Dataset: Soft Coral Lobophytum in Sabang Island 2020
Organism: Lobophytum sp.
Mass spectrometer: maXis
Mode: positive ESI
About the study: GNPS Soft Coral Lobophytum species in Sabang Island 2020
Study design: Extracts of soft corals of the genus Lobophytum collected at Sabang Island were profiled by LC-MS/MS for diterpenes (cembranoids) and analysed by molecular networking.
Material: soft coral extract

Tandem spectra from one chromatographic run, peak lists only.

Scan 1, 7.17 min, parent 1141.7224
337.167 | 240 / 338.171 | 57 / 513.337 | 1000 / 514.341 | 260 / 515.344 | 47 / 651.367 | 145 / 652.371 | 71 / 653.360 | 57 / 655.394 | 31

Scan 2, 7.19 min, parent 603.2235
444.224 | 24 / 471.211 | 31 / 472.220 | 37 / 482.207 | 44 / 483.213 | 73 / 484.186 | 43 / 485.192 | 32 / 488.216 | 35 / 497.194 | 43 / 498.201 | 499 / 499.208 | 604 / 500.213 | 247 / 501.220 | 56 / 516.212 | 45 / 520.210 | 79 / 521.214 | 29 / 525.189 | 53 / 526.195 | 103 / 527.205 | 686 / 528.207 | 244 / 529.193 | 98 / 530.189 | 33 / 543.200 | 99 / 544.208 | 121 / 545.211 | 42 / 548.203 | 38 / 559.231 | 22 / 603.223 | 1000

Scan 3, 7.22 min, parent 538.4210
86.063 | 76 / 104.076 | 1000 / 105.079 | 78 / 124.971 | 173 / 184.052 | 773 / 185.057 | 42 / 538.420 | 847

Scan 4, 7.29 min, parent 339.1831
111.050 | 51 / 133.074 | 63 / 145.076 | 63 / 149.933 | 52 / 175.090 | 63 / 266.152 | 53 / 296.319 | 69 / 298.266 | 54 / 337.111 | 66 / 337.155 | 98 / 339.181 | 1000

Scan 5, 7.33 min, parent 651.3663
337.167 | 1000 / 338.172 | 277 / 339.180 | 113 / 340.188 | 31 / 523.525 | 60 / 651.366 | 58

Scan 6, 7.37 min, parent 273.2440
79.019 | 254 / 81.034 | 280 / 83.052 | 93 / 91.021 | 231 / 93.037 | 556 / 95.053 | 565 / 105.039 | 546 / 107.055 | 1000 / 109.071 | 727 / 110.074 | 104 / 117.038 | 92 / 119.056 | 645 / 120.060 | 74 / 121.073 | 586 / 123.088 | 389 / 131.058 | 106 / 133.074 | 497 / 134.078 | 134 / 135.089 | 341 / 137.105 | 117 / 145.075 | 147 / 147.091 | 589 / 149.107 | 688 / 150.111 | 76 / 159.093 | 138 / 161.109 | 805 / 162.117 | 126 / 163.125 | 291 / 173.111 | 76 / 175.124 | 225 / 177.142 | 109 / 189.142 | 271 / 203.161 | 138 / 215.160 | 144 / 217.176 | 273 / 273.242 | 108

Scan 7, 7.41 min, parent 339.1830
83.050 | 60 / 105.039 | 59 / 107.054 | 55 / 121.037 | 50 / 133.075 | 68 / 163.010 | 50 / 169.025 | 52 / 197.111 | 67 / 265.070 | 53 / 277.137 | 56 / 339.182 | 1000

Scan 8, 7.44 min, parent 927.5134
184.051 | 80 / 185.054 | 9 / 305.195 | 14 / 424.317 | 59 / 499.362 | 50 / 500.363 | 11 / 651.298 | 97 / 652.303 | 30 / 653.305 | 18 / 659.358 | 24 / 667.604 | 11 / 679.331 | 44 / 680.328 | 13 / 765.463 | 11 / 790.583 | 14 / 909.702 | 9 / 924.601 | 11 / 925.557 | 290 / 927.513 | 1000

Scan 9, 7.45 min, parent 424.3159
109.020 | 7 / 122.029 | 8 / 136.047 | 66 / 137.053 | 13 / 150.064 | 49 / 151.067 | 7 / 178.099 | 22 / 206.132 | 20 / 220.149 | 45 / 248.182 | 14 / 276.215 | 9 / 290.231 | 15 / 346.299 | 14 / 360.315 | 147 / 361.319 | 32 / 409.292 | 22 / 410.296 | 8 / 422.302 | 11 / 424.316 | 1000

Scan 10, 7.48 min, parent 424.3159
109.019 | 19 / 122.029 | 6 / 136.046 | 51 / 137.053 | 12 / 148.048 | 19 / 150.064 | 51 / 151.068 | 6 / 178.097 | 26 / 206.134 | 18 / 220.149 | 29 / 248.184 | 8 / 276.214 | 8 / 290.230 | 6 / 291.239 | 5 / 307.181 | 8 / 346.301 | 14 / 358.300 | 7 / 360.315 | 136 / 361.315 | 25 / 409.294 | 21 / 410.294 | 7 / 422.301 | 45 / 424.316 | 1000

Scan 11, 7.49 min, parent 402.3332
108.017 | 119 / 338.332 | 1000 / 339.336 | 205 / 340.341 | 34 / 343.186 | 55 / 400.215 | 42

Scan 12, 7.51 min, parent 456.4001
84.994 | 628 / 85.998 | 37 / 95.052 | 27 / 109.070 | 33 / 144.076 | 83 / 295.288 | 24 / 397.325 | 137 / 398.329 | 37 / 456.399 | 1000

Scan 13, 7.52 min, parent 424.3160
95.051 | 21 / 107.054 | 23 / 115.029 | 21 / 121.039 | 29 / 121.071 | 18 / 136.047 | 151 / 150.064 | 55 / 153.028 | 19 / 155.058 | 18 / 165.107 | 18 / 178.097 | 61 / 197.111 | 20 / 199.132 | 31 / 206.132 | 33 / 220.147 | 76 / 221.147 | 19 / 234.167 | 30 / 239.121 | 22 / 250.155 | 22 / 279.194 | 27 / 293.217 | 27 / 301.132 | 21 / 346.300 | 23 / 347.297 | 22 / 358.299 | 18 / 360.315 | 97 / 361.322 | 35 / 367.182 | 22 / 409.286 | 44 / 422.295 | 19 / 424.315 | 1000

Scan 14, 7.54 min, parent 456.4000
84.994 | 694 / 85.068 | 25 / 85.997 | 22 / 130.971 | 28 / 135.093 | 22 / 144.075 | 122 / 145.076 | 22 / 184.052 | 33 / 255.107 | 23 / 289.136 | 42 / 295.289 | 27 / 397.324 | 143 / 398.327 | 33 / 456.401 | 1000

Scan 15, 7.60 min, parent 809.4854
132.077 | 16 / 133.077 | 17 / 184.052 | 346 / 196.051 | 14 / 339.184 | 20 / 491.259 | 120 / 492.262 | 36 / 505.241 | 23 / 507.254 | 33 / 517.276 | 43 / 527.295 | 79 / 528.298 | 20 / 533.267 | 24 / 543.285 | 20 / 559.282 | 25 / 788.560 | 15 / 789.569 | 16 / 806.459 | 17 / 806.586 | 33 / 807.472 | 473 / 807.588 | 30 / 809.484 | 1000

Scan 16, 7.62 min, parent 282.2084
91.020 | 30 / 93.037 | 23 / 105.038 | 27 / 106.032 | 37 / 107.055 | 49 / 109.035 | 25 / 131.059 | 41 / 134.069 | 724 / 135.074 | 65 / 145.080 | 23 / 147.092 | 65 / 149.107 | 48 / 159.090 | 28 / 169.078 | 31 / 175.087 | 22 / 185.111 | 26 / 187.128 | 22 / 197.109 | 28 / 210.107 | 82 / 211.118 | 141 / 240.250 | 62 / 267.199 | 26 / 282.208 | 1000

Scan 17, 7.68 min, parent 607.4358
91.021 | 118 / 93.037 | 128 / 95.053 | 114 / 105.039 | 148 / 107.055 | 88 / 117.040 | 64 / 119.057 | 150 / 121.072 | 170 / 131.058 | 132 / 133.074 | 284 / 135.090 | 138 / 145.075 | 194 / 147.091 | 152 / 157.078 | 106 / 159.093 | 137 / 161.108 | 129 / 171.094 | 176 / 173.110 | 164 / 175.126 | 104 / 183.095 | 104 / 185.111 | 158 / 187.126 | 158 / 189.143 | 66 / 197.112 | 103 / 199.127 | 69 / 201.145 | 233 / 211.130 | 116 / 213.145 | 125 / 267.196 | 282 / 285.208 | 268 / 305.199 | 1000 / 306.201 | 222 / 359.249 | 182 / 515.389 | 96 / 589.422 | 104 / 607.434 | 496

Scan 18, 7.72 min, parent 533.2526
471.251 | 33 / 487.246 | 36 / 500.217 | 104 / 501.220 | 43 / 505.257 | 92 / 515.242 | 991 / 516.246 | 383 / 517.248 | 83 / 518.230 | 35 / 533.252 | 1000

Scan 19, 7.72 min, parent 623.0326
289.930 | 41 / 291.926 | 34 / 331.942 | 70 / 349.957 | 37 / 351.949 | 42 / 353.946 | 43 / 373.955 | 37 / 393.962 | 158 / 413.968 | 85 / 415.965 | 86 / 455.982 | 150 / 457.977 | 51 / 475.988 | 152 / 477.985 | 307 / 532.207 | 40 / 540.004 | 773 / 541.007 | 101 / 558.016 | 199 / 621.392 | 47 / 623.031 | 1000

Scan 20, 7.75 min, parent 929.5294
184.050 | 7 / 307.211 | 6 / 347.085 | 8 / 405.136 | 6 / 473.244 | 5 / 491.260 | 8 / 566.545 | 7 / 653.318 | 81 / 654.317 | 23 / 679.335 | 42 / 680.334 | 11 / 681.336 | 6 / 767.477 | 15 / 768.478 | 6 / 929.529 | 1000

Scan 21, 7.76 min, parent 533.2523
104.076 | 36 / 343.188 | 38 / 477.271 | 38 / 487.255 | 48 / 489.265 | 31 / 500.218 | 77 / 501.219 | 68 / 505.253 | 55 / 506.253 | 36 / 515.241 | 999 / 516.244 | 443 / 517.242 | 70 / 531.345 | 39 / 531.378 | 46 / 533.252 | 1000

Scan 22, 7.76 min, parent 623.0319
289.930 | 60 / 331.941 | 70 / 351.952 | 53 / 373.956 | 42 / 393.964 | 169 / 395.959 | 35 / 413.970 | 121 / 415.967 | 103 / 455.982 | 131 / 457.978 | 42 / 475.991 | 167 / 477.985 | 299 / 540.004 | 788 / 541.004 | 77 / 558.016 | 249 / 623.032 | 1000

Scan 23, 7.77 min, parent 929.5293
104.076 | 7 / 184.053 | 18 / 347.086 | 7 / 405.132 | 7 / 491.261 | 6 / 517.276 | 6 / 566.548 | 18 / 653.317 | 65 / 654.322 | 21 / 655.316 | 6 / 679.332 | 54 / 680.338 | 15 / 767.469 | 17 / 790.578 | 9 / 926.723 | 6 / 929.529 | 1000

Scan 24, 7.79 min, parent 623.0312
289.931 | 37 / 331.943 | 102 / 351.949 | 53 / 353.944 | 38 / 373.954 | 55 / 393.964 | 197 / 413.969 | 102 / 415.965 | 114 / 455.983 | 181 / 457.979 | 64 / 475.990 | 140 / 477.985 | 303 / 540.004 | 773 / 541.006 | 124 / 558.016 | 298 / 623.032 | 1000

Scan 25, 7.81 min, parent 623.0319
289.929 | 50 / 331.943 | 76 / 351.951 | 58 / 393.963 | 195 / 395.961 | 44 / 413.970 | 105 / 415.966 | 124 / 455.983 | 115 / 457.980 | 53 / 475.990 | 172 / 477.986 | 309 / 478.985 | 36 / 540.004 | 871 / 541.006 | 108 / 558.016 | 261 / 559.017 | 46 / 621.387 | 41 / 623.031 | 1000

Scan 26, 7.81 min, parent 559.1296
96.056 | 56 / 140.053 | 38 / 153.067 | 58 / 167.007 | 40 / 181.064 | 44 / 187.090 | 40 / 223.050 | 42 / 225.144 | 40 / 239.139 | 44 / 243.120 | 42 / 273.165 | 40 / 309.129 | 40 / 343.190 | 44 / 361.193 | 55 / 457.285 | 94 / 497.379 | 38 / 501.341 | 50 / 539.395 | 48 / 541.417 | 38 / 556.352 | 1000 / 557.355 | 324 / 557.489 | 41 / 559.131 | 916

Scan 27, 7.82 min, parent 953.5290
129.042 | 14 / 145.078 | 12 / 184.050 | 52 / 213.143 | 13 / 339.177 | 23 / 355.181 | 14 / 373.186 | 17 / 390.017 | 11 / 405.126 | 16 / 515.256 | 12 / 518.489 | 35 / 555.351 | 15 / 582.548 | 11 / 587.538 | 12 / 638.412 | 15 / 639.402 | 11 / 641.398 | 12 / 677.311 | 77 / 678.318 | 30 / 679.327 | 62 / 680.338 | 24 / 705.352 | 11 / 732.515 | 13 / 790.581 | 17 / 792.483 | 12 / 811.499 | 12 / 813.524 | 13 / 818.589 | 15 / 835.505 | 15 / 836.498 | 23 / 949.552 | 14 / 950.614 | 34 / 950.685 | 21 / 951.575 | 73 / 951.666 | 16 / 953.528 | 1000

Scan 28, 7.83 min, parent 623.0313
125.963 | 38 / 269.923 | 59 / 287.935 | 40 / 289.931 | 73 / 290.914 | 46 / 291.925 | 43 / 311.937 | 41 / 331.943 | 112 / 351.953 | 78 / 353.949 | 44 / 393.964 | 173 / 395.958 | 44 / 413.970 | 124 / 415.967 | 107 / 455.983 | 198 / 457.979 | 62 / 475.993 | 157 / 477.984 | 286 / 540.004 | 820 / 541.008 | 111 / 558.016 | 264 / 621.390 | 50 / 623.032 | 1000

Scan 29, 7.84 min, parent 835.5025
104.076 | 66 / 105.078 | 12 / 128.116 | 12 / 132.076 | 55 / 146.953 | 14 / 163.124 | 13 / 184.052 | 148 / 185.017 | 14 / 415.310 | 17 / 419.239 | 13 / 517.268 | 48 / 518.279 | 24 / 531.268 | 21 / 532.259 | 14 / 533.275 | 56 / 534.276 | 14 / 543.289 | 60 / 544.298 | 16 / 545.295 | 12 / 559.289 | 15 / 560.296 | 20 / 775.527 | 21 / 789.471 | 16 / 796.579 | 48 / 797.575 | 26 / 814.583 | 151 / 815.592 | 95 / 816.600 | 41 / 818.561 | 12 / 832.487 | 13 / 832.599 | 333 / 832.738 | 18 / 833.484 | 277 / 833.599 | 263 / 833.699 | 13 / 835.500 | 1000

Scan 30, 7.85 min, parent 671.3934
147.988 | 141 / 188.023 | 100 / 262.239 | 172 / 264.255 | 84 / 308.283 | 137 / 311.151 | 310 / 312.152 | 116 / 325.129 | 1000 / 326.136 | 198 / 337.167 | 133 / 338.174 | 320 / 339.152 | 152 / 339.184 | 632 / 340.190 | 160 / 341.196 | 302 / 353.160 | 113 / 353.195 | 170 / 354.166 | 98 / 354.204 | 128 / 355.177 | 595 / 355.218 | 116 / 356.182 | 205 / 357.194 | 253 / 359.210 | 150 / 371.176 | 183 / 528.509 | 329 / 529.514 | 123 / 530.532 | 117 / 546.522 | 397 / 547.527 | 158 / 548.532 | 128 / 668.421 | 176 / 668.576 | 92 / 669.411 | 294 / 669.522 | 173 / 671.399 | 699

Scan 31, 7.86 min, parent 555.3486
95.052 | 6 / 105.035 | 7 / 109.070 | 7 / 121.071 | 5 / 135.087 | 6 / 149.108 | 9 / 163.054 | 5 / 165.066 | 6 / 184.053 | 6 / 198.095 | 6 / 215.033 | 5 / 223.077 | 8 / 283.247 | 5 / 284.994 | 8 / 297.115 | 6 / 299.060 | 7 / 311.244 | 5 / 311.283 | 7 / 343.180 | 6 / 355.054 | 7 / 355.169 | 7 / 381.291 | 148 / 382.291 | 37 / 465.214 | 6 / 495.331 | 10 / 552.609 | 8 / 553.253 | 15 / 553.288 | 10 / 553.346 | 12 / 553.375 | 13 / 555.348 | 1000

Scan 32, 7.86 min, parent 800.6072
104.075 | 165 / 132.074 | 77 / 184.052 | 1000 / 185.055 | 113 / 797.631 | 76 / 798.604 | 59 / 800.606 | 868

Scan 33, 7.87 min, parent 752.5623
95.054 | 65 / 97.068 | 43 / 104.077 | 60 / 109.070 | 74 / 123.054 | 54 / 129.029 | 56 / 133.074 | 44 / 135.052 | 51 / 135.091 | 81 / 147.094 | 77 / 171.095 | 53 / 175.125 | 52 / 184.051 | 364 / 185.052 | 51 / 203.159 | 139 / 265.241 | 43 / 269.214 | 54 / 307.286 | 126 / 339.178 | 52 / 341.198 | 48 / 355.182 | 52 / 361.265 | 1000 / 362.268 | 339 / 363.278 | 45 / 392.285 | 287 / 393.288 | 109 / 437.189 | 96 / 467.278 | 44 / 555.346 | 60 / 611.544 | 99 / 695.507 | 47 / 749.470 | 103 / 749.590 | 179 / 750.483 | 60 / 750.582 | 98 / 750.645 | 54

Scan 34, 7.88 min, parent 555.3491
109.033 | 6 / 113.030 | 6 / 123.017 | 7 / 123.089 | 7 / 135.090 | 13 / 137.068 | 6 / 147.091 | 7 / 161.109 | 6 / 163.053 | 9 / 165.072 | 13 / 173.110 | 7 / 181.062 | 6 / 197.058 | 8 / 215.160 | 7 / 224.077 | 7 / 294.073 | 7 / 300.276 | 6 / 305.162 | 6 / 307.100 | 7 / 339.184 | 6 / 349.146 | 7 / 351.206 | 6 / 355.186 | 9 / 356.061 | 7 / 381.289 | 114 / 382.292 | 31 / 457.285 | 6 / 465.219 | 9 / 466.227 | 11 / 497.328 | 6 / 552.326 | 7 / 552.603 | 12 / 553.245 | 13 / 553.323 | 10 / 553.597 | 9 / 555.348 | 1000

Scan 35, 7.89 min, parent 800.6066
104.076 | 131 / 132.075 | 70 / 184.052 | 1000 / 185.054 | 87 / 797.621 | 59 / 798.601 | 48 / 800.607 | 803

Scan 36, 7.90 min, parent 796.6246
104.075 | 51 / 132.076 | 36 / 184.052 | 1000 / 185.056 | 59 / 633.452 | 41 / 796.626 | 72

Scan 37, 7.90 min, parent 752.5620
91.021 | 57 / 93.037 | 72 / 95.054 | 57 / 104.076 | 97 / 105.038 | 64 / 107.054 | 55 / 121.074 | 55 / 132.076 | 61 / 135.090 | 56 / 147.093 | 62 / 149.107 | 65 / 171.097 | 53 / 184.052 | 548 / 185.055 | 56 / 203.160 | 103 / 269.216 | 58 / 294.304 | 139 / 307.289 | 207 / 330.268 | 77 / 339.181 | 78 / 341.197 | 78 / 357.194 | 62 / 361.264 | 1000 / 362.270 | 301 / 369.196 | 60 / 392.283 | 329 / 393.293 | 50 / 424.319 | 155 / 437.192 | 74 / 440.309 | 107 / 611.538 | 117 / 613.556 | 68 / 695.499 | 61 / 749.474 | 54 / 749.574 | 139 / 750.532 | 123

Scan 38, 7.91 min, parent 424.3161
91.021 | 30 / 119.056 | 26 / 123.012 | 34 / 133.079 | 27 / 135.050 | 26 / 137.055 | 28 / 147.092 | 40 / 157.080 | 32 / 161.074 | 30 / 164.080 | 33 / 171.091 | 26 / 173.074 | 126 / 173.111 | 24 / 174.074 | 25 / 175.094 | 24 / 181.063 | 37 / 184.051 | 25 / 191.086 | 138 / 206.132 | 26 / 211.091 | 25 / 223.044 | 24 / 223.074 | 29 / 234.164 | 29 / 248.184 | 28 / 276.221 | 25 / 295.188 | 32 / 304.246 | 24 / 319.107 | 25 / 331.191 | 26 / 339.158 | 28 / 360.162 | 27 / 360.314 | 183 / 361.316 | 40 / 408.328 | 48 / 409.303 | 29 / 424.315 | 1000

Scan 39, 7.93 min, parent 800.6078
104.075 | 207 / 132.074 | 70 / 184.052 | 955 / 185.056 | 102 / 361.263 | 32 / 797.626 | 51 / 798.585 | 58 / 798.638 | 51 / 800.608 | 1000

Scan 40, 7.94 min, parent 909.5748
104.075 | 11 / 132.074 | 7 / 184.052 | 18 / 357.191 | 6 / 390.029 | 12 / 399.202 | 8 / 413.224 | 9 / 431.308 | 12 / 441.222 | 18 / 442.225 | 5 / 459.231 | 14 / 459.302 | 171 / 460.307 | 54 / 461.315 | 11 / 473.250 | 30 / 474.248 | 5 / 497.312 | 5 / 501.243 | 61 / 502.242 | 14 / 539.522 | 6 / 587.555 | 7 / 588.555 | 5 / 755.447 | 7 / 849.555 | 70 / 850.557 | 43 / 851.564 | 27 / 852.564 | 11 / 891.560 | 9 / 892.568 | 6 / 905.525 | 36 / 906.533 | 91 / 906.620 | 9 / 907.543 | 46 / 909.576 | 1000
